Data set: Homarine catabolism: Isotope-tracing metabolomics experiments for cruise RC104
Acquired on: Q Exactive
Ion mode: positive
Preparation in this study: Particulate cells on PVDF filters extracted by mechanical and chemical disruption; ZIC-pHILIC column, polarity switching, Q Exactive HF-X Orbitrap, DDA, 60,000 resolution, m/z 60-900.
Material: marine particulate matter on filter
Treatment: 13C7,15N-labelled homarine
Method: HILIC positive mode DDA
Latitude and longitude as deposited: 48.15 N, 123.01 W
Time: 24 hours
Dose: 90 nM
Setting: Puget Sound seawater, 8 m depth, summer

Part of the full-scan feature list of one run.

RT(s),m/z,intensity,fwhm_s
1186,149.0597,7.6e3,41
1188,220.1331,1.7e4,351
1188,450.9068,7.3e3,20
1194,296.9259,1.2e4,246
1194,434.8122,8.5e3,223
1194,87.0558,6.8e3,63
1198,325.9602,7.4e3,19
1198,213.2819,7.0e3,44
1201,274.2739,7.2e3,29
1204,158.1539,8.9e3,520
1204,195.9829,7.2e3,34
1204,90.0555,7.2e3,92
1205,320.9107,8.0e3,37
1207,236.0740,1.4e4,201
1207,223.0501,7.4e3,20
1207,186.9609,6.8e3,37
1208,124.0412,8.0e4,9
1208,218.8954,3.2e4,482
1211,94.5472,7.6e3,77
1214,277.1990,4.4e4,702
1214,161.0961,2.1e4,556
1215,419.9149,8.4e3,295
1215,200.9506,7.3e3,18
1219,102.5359,7.4e3,50
1222,216.0936,1.8e4,189
1222,273.2534,1.6e4,370
1222,245.0199,7.0e3,10
1222,184.9199,6.7e3,30
1225,396.0930,1.3e4,23
1225,281.9452,6.8e3,18
1228,271.9309,7.3e3,121
1228,166.0499,7.1e3,69
1228,222.1124,6.9e3,28
1232,162.1277,8.7e3,20
1232,86.0970,7.5e3,147
1232,111.5411,7.2e3,16
1234,425.8577,8.8e3,189
1234,313.0001,7.6e3,40
1238,165.0640,6.7e3,21
1239,361.8931,8.0e3,189
1239,299.9431,7.1e3,16
1239,320.9107,6.9e3,27
1241,234.1336,6.6e3,9
1242,110.0604,6.8e3,91
1244,236.0740,1.6e4,53
1247,313.0000,8.2e3,80
1247,346.8585,7.6e3,185
1248,219.9827,2.3e4,308
1248,102.5359,7.3e3,11
1251,138.9688,1.0e4,369
1251,128.0707,7.7e3,87
1251,184.0030,7.5e3,9
1251,469.8216,6.8e3,67
1252,213.2820,9.0e3,45
1252,214.9015,8.1e3,45
1252,156.9454,7.3e3,43
1257,303.9286,6.7e3,49
1260,214.9394,2.4e4,229
1262,189.9699,6.8e3,56
1267,145.1083,6.5e4,97
1267,128.0819,7.9e3,142
1268,172.1525,1.1e4,293
1268,325.9602,7.5e3,57
1270,178.9029,2.8e4,480
1270,166.1136,6.8e3,13
1275,153.0506,8.7e3,350
1275,114.5586,7.3e3,26
1277,82.5377,6.9e3,93
1278,274.2738,6.8e3,34
1278,229.9498,6.8e3,17
1280,216.0951,2.7e4,60
1280,236.0739,1.5e4,23
1280,177.9763,7.8e3,175
1280,151.0964,7.7e3,76
1280,264.9093,7.4e3,29
1285,136.9462,7.2e3,198
1288,223.0501,7.5e3,76
1290,202.9180,1.3e4,69
1290,149.0597,8.0e3,79
1291,99.9710,7.5e3,23
1292,87.0558,7.4e3,72
1294,181.9388,1.1e4,34
1294,222.9654,7.1e3,27
1295,236.8934,8.3e3,226
1297,186.9609,6.6e3,90
1298,142.9385,8.4e3,108
1300,166.1136,8.2e3,30
1300,234.1151,7.9e3,27
1300,232.1158,7.0e3,9
1301,239.9320,6.7e3,41
1303,175.0536,7.1e3,30
1304,114.5586,6.8e3,20
1307,77.0392,1.4e4,119
1308,213.2820,9.6e3,27
1308,300.9043,9.2e3,114
1308,195.9829,8.5e3,70
1308,214.9014,8.3e3,29
1308,181.1627,8.1e3,444
1308,368.8663,7.7e3,53
1308,102.0666,7.5e3,172
1308,234.1335,7.1e3,57
1310,216.0961,3.2e4,40
1310,223.0964,2.0e4,371
1310,211.1077,8.1e3,160
1311,299.9431,8.2e3,42
1311,112.0760,7.9e3,111
1312,124.0412,8.1e4,13
1312,218.9488,2.2e4,276
1312,221.0167,1.2e4,317
1312,260.0011,8.3e3,7
1312,142.1226,7.9e3,113
1312,320.9107,7.4e3,67
1315,103.0506,9.2e3,77
1317,110.0603,7.0e3,60
1317,242.9103,6.7e3,46
1320,184.9613,7.7e3,36
1320,123.0489,6.8e3,23
1324,184.1808,7.0e3,16
1325,361.9190,6.6e3,50
1327,147.0077,7.3e3,27
1327,234.1335,7.0e3,23
1330,292.9080,1.0e4,205
1330,340.9155,7.7e3,56
1331,216.0946,2.8e4,72
1331,281.9452,7.7e3,24
1331,192.9576,7.6e3,105
1334,141.9767,7.6e3,99
1334,144.1019,7.3e3,14
1335,177.0546,1.8e4,355
1335,179.0637,8.4e3,22
1335,107.9671,7.2e3,108
1337,274.9439,7.7e3,36
1338,252.9156,7.0e3,76
1340,484.8953,8.0e3,23
1340,223.0501,7.3e3,40
1340,102.5359,6.9e3,36
1343,184.9199,7.6e3,38
1344,276.8858,1.1e4,94
1344,259.9629,7.5e3,185
1351,173.2012,7.7e3,26
1353,96.0560,6.9e3,43
1356,243.2066,7.5e3,77
1357,94.5472,7.7e3,80
1357,234.1335,7.3e3,19
1358,214.9015,8.6e3,30
1358,213.2821,8.5e3,27
1360,264.9336,6.9e3,160
1360,142.0862,6.6e3,77
1363,146.0368,8.5e3,73
1363,114.5586,6.9e3,23
1364,138.9872,7.1e3,23
1367,375.9252,7.2e3,82
1368,125.0710,1.7e4,205
1368,275.9402,1.6e4,311
1370,77.0392,1.5e4,11
1370,335.9068,9.8e3,287
1371,199.9960,2.5e4,191
1371,178.9686,1.4e4,65
1371,173.0168,7.0e3,23
1371,251.9781,6.8e3,17
1371,244.9344,6.6e3,44
1373,198.0009,3.7e4,358
1373,245.0198,9.1e3,74
1374,180.0027,1.8e4,75
1374,281.9451,1.0e4,72
1374,95.0189,7.2e3,48
1375,181.0477,2.2e4,74
1375,181.0308,1.9e4,173
1375,201.0300,1.2e4,34
1375,260.0011,9.4e3,77
1375,184.0373,8.5e3,68
1375,128.1071,6.8e3,11
1377,215.9735,6.8e4,302
1377,197.0169,3.8e4,314
1377,161.0501,2.8e4,120
1377,273.9639,9.3e3,55
1377,112.0760,8.6e3,63
1377,234.1336,6.7e3,27
1378,217.0074,2.5e4,65
1380,299.9431,8.9e3,63
1381,140.0149,2.0e4,70
1381,174.0008,1.9e4,99
1381,188.9233,7.9e3,46
1382,195.9744,7.3e4,494
1382,219.9707,3.9e4,55
1382,260.9973,3.0e4,282
1382,102.0134,2.8e4,101
1382,256.9756,2.1e4,102
1382,203.9932,1.9e4,76
1382,297.9480,1.4e4,59
1382,145.9343,1.2e4,39
1382,259.9629,9.4e3,62
1382,114.9555,7.2e3,27
1384,263.9605,2.4e4,62
1384,284.9878,1.6e4,118
1384,341.9379,1.5e4,63
1384,132.9659,1.3e4,39
1384,255.9415,1.3e4,148
1384,276.8858,8.8e3,49
1384,175.9522,8.3e3,23
